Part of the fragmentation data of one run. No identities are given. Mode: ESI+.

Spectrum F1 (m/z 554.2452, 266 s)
| m/z | rel. int. |
|---|---|
| 518.223 | 8 |
| 536.229 | 19 |
| 554.245 | 100 |

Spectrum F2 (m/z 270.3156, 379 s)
| m/z | rel. int. |
|---|---|
| 119.084 | 4 |
| 124.999 | 8 |
| 139.006 | 4 |
| 184.072 | 13 |
| 186.221 | 40 |
| 270.315 | 100 |

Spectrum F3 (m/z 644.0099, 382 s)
| m/z | rel. int. |
|---|---|
| 122.060 | 10 |
| 140.072 | 8 |
| 152.070 | 19 |
| 188.090 | 32 |
| 220.036 | 9 |
| 339.290 | 100 |
| 340.293 | 22 |
| 540.311 | 17 |
| 558.320 | 40 |
| 559.322 | 12 |

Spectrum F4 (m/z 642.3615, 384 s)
| m/z | rel. int. |
|---|---|
| 152.070 | 16 |
| 170.081 | 9 |
| 188.092 | 29 |
| 206.101 | 9 |
| 220.036 | 11 |
| 339.290 | 100 |
| 340.293 | 29 |
| 540.311 | 19 |
| 558.320 | 44 |
| 559.321 | 10 |

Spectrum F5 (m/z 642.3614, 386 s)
| m/z | rel. int. |
|---|---|
| 122.060 | 10 |
| 140.069 | 10 |
| 152.072 | 8 |
| 188.091 | 22 |
| 339.290 | 100 |
| 340.295 | 22 |
| 518.323 | 9 |
| 540.306 | 16 |
| 558.320 | 35 |
| 559.319 | 15 |

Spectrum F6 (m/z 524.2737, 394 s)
| m/z | rel. int. |
|---|---|
| 104.107 | 22 |
| 124.999 | 5 |
| 167.980 | 7 |
| 184.073 | 100 |
| 185.076 | 5 |
| 463.220 | 23 |
| 464.224 | 6 |
| 504.344 | 6 |
| 522.353 | 22 |
| 524.274 | 10 |

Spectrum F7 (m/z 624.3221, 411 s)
| m/z | rel. int. |
|---|---|
| 265.009 | 11 |
| 283.019 | 28 |
| 341.306 | 22 |
| 342.309 | 5 |
| 443.254 | 20 |
| 461.264 | 8 |
| 477.988 | 5 |
| 540.007 | 12 |
| 622.029 | 100 |
| 624.321 | 15 |

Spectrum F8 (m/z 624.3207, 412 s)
| m/z | rel. int. |
|---|---|
| 265.008 | 5 |
| 283.020 | 14 |
| 341.306 | 10 |
| 443.255 | 9 |
| 461.263 | 3 |
| 477.990 | 4 |
| 540.005 | 12 |
| 558.016 | 4 |
| 622.029 | 100 |
| 624.320 | 6 |

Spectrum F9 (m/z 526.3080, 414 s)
| m/z | rel. int. |
|---|---|
| 155.009 | 12 |
| 173.022 | 11 |
| 184.073 | 95 |
| 185.076 | 5 |
| 267.270 | 6 |
| 341.305 | 100 |
| 342.310 | 26 |
| 343.316 | 6 |
| 354.296 | 10 |
| 421.265 | 5 |

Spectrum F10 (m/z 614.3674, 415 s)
| m/z | rel. int. |
|---|---|
| 122.061 | 14 |
| 140.070 | 14 |
| 158.082 | 31 |
| 176.092 | 17 |
| 220.038 | 12 |
| 341.306 | 100 |
| 342.308 | 32 |
| 487.284 | 12 |
| 542.329 | 22 |
| 560.333 | 20 |

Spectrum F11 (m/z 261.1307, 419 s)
| m/z | rel. int. |
|---|---|
| 118.920 | 23 |
| 136.931 | 100 |
| 154.941 | 57 |
| 172.953 | 24 |
| 190.962 | 8 |
| 192.957 | 10 |
| 210.968 | 16 |
| 228.976 | 4 |
| 259.116 | 9 |
| 261.128 | 14 |

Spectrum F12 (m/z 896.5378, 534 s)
| m/z | rel. int. |
|---|---|
| 146.982 | 19 |
| 226.951 | 11 |
| 645.487 | 58 |
| 646.486 | 28 |
| 647.488 | 12 |
| 769.475 | 55 |
| 770.482 | 31 |
| 828.550 | 100 |
| 829.555 | 73 |
| 830.558 | 15 |

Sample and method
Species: Mus musculus
MS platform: maXis
Preparation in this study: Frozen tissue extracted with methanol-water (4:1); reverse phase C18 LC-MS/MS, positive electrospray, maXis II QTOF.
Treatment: gavage of labeled Leu-CA
Method: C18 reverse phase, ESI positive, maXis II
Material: liver
Latitude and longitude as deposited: 32.88 N, 117.23 W
Sex: male
Extract: methanol-water (4:1)
Medium: normal chow
Project: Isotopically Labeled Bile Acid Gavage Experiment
